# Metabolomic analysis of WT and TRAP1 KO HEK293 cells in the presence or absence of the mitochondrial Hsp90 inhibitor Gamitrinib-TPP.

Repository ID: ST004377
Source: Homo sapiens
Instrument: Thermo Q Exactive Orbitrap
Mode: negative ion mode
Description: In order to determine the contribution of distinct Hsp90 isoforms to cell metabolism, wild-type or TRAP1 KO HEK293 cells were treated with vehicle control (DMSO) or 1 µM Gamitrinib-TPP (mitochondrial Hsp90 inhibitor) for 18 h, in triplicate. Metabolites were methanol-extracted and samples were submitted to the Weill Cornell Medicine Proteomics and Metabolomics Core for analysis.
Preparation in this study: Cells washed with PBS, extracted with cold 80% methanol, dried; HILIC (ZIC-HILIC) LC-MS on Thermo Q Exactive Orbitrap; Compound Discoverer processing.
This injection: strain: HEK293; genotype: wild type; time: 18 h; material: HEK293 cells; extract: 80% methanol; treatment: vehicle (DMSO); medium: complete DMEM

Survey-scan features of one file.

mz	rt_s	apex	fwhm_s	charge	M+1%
282.057	623	2.7e5	13	-	-
155.059	623	1.7e5	14	-	-
158.043	623	1.1e5	14	-	-
176.044	623	4.9e4	12	-	-
311.169	623	4.3e4	15	-	-
363.076	623	4.0e4	6	-	-
114.936	623	3.9e4	10	-	-
196.028	623	3.7e4	17	-	-
318.068	623	3.5e4	7	-	-
134.025	623	3.3e4	16	-	-
249.053	624	2.5e5	7	-	-
182.032	624	1.6e5	10	-	-
154.057	624	7.9e4	7	-	-
191.056	624	7.1e4	17	-	-
294.013	624	6.9e4	18	-	-
261.064	624	6.8e4	6	-	-
331.056	624	6.2e4	7	-	-
166.014	624	6.2e4	15	-	-
309.132	624	5.8e4	10	-	-
222.036	624	5.4e4	12	-	-
254.961	624	5.1e4	8	-	-
215.092	624	5.0e4	50	-	-
327.047	624	4.9e4	10	-	-
305.023	624	4.5e4	10	-	-
258.047	624	3.7e4	8	-	-
304.039	624	3.6e4	13	-	-
236.992	624	3.3e4	7	-	-
168.018	624	3.1e4	6	-	-
391.063	624	3.0e4	12	-	-
164.035	624	2.7e4	11	-	-
211.001	625	4.0e5	12	-	-
190.016	625	3.6e5	7	-	-
265.048	625	3.2e5	6	-	-
285.064	625	1.3e5	7	-	-
156.005	625	1.2e5	79	-	-
168.024	625	1.0e5	12	-	-
293.016	625	1.0e5	10	-	-
239.014	625	7.2e4	6	-	-
277.059	625	6.7e4	6	-	-
272.019	625	5.9e4	5	-	-
233.103	625	5.4e4	31	-	-
137.987	625	5.4e4	56	-	-
154.995	625	4.1e4	12	-	-
339.200	625	3.1e4	8	-	-
194.989	625	2.9e4	7	-	-
232.979	627	4.1e5	11	-	-
255.009	627	3.6e5	6	-	-
281.978	627	2.6e5	7	-	-
301.059	627	2.5e5	7	-	-
173.957	627	2.3e5	9	-	-
154.947	627	1.6e5	10	-	-
174.955	627	1.4e5	10	-	-
328.027	627	1.3e5	13	-	-
347.051	627	7.7e4	5	-	-
288.014	627	7.6e4	5	-	-
369.994	627	6.4e4	10	-	-
252.055	627	4.2e4	17	-	-
337.013	627	4.1e4	5	-	-
233.979	627	3.9e4	7	-	-
174.992	627	3.5e4	10	-	-
234.976	627	3.4e4	5	-	-
218.006	627	3.4e4	10	-	-
131.986	627	3.3e4	7	-	-
151.026	627	2.6e4	10	-	-
117.075	627	2.6e4	19	-	-
375.950	628	2.4e5	6	-	-
235.954	628	2.3e5	9	-	-
194.906	628	1.6e5	11	-	-
165.971	628	1.0e5	11	-	-
243.966	628	4.8e4	5	-	-
265.148	628	3.0e4	13	-	-
216.013	628	3.0e4	7	-	-
94.981	629	3.6e5	34	-	-
292.036	629	3.5e5	7	-	-
298.972	629	1.3e5	7	-	-
299.969	629	1.2e5	7	-	-
268.901	629	9.2e4	11	-	-
157.006	629	8.1e4	51	-	-
402.006	629	7.0e4	7	-	-
208.985	629	6.5e4	6	-	-
312.968	629	3.7e4	5	-	-
130.059	629	3.3e4	15	-	-
215.116	629	2.9e4	6	-	-
135.045	630	1.3e5	16	-	-
215.024	630	1.0e5	12	-	-
219.034	630	8.9e4	8	-	-
408.045	630	6.2e4	5	-	-
142.026	630	4.7e4	12	-	-
418.001	632	4.1e5	19	-	-
279.077	632	3.0e5	10	-	-
521.034	632	2.8e5	15	-	-
110.976	632	2.5e5	8	-	-
79.957	632	2.4e5	7	-	-
543.016	632	2.1e5	17	-	-
396.019	632	1.1e5	7	-	-
386.922	632	9.6e4	8	-	-
646.054	632	8.1e4	7	-	-
341.109	632	7.3e4	14	-	-
388.918	632	6.4e4	10	-	-
179.035	632	5.1e4	17	-	-
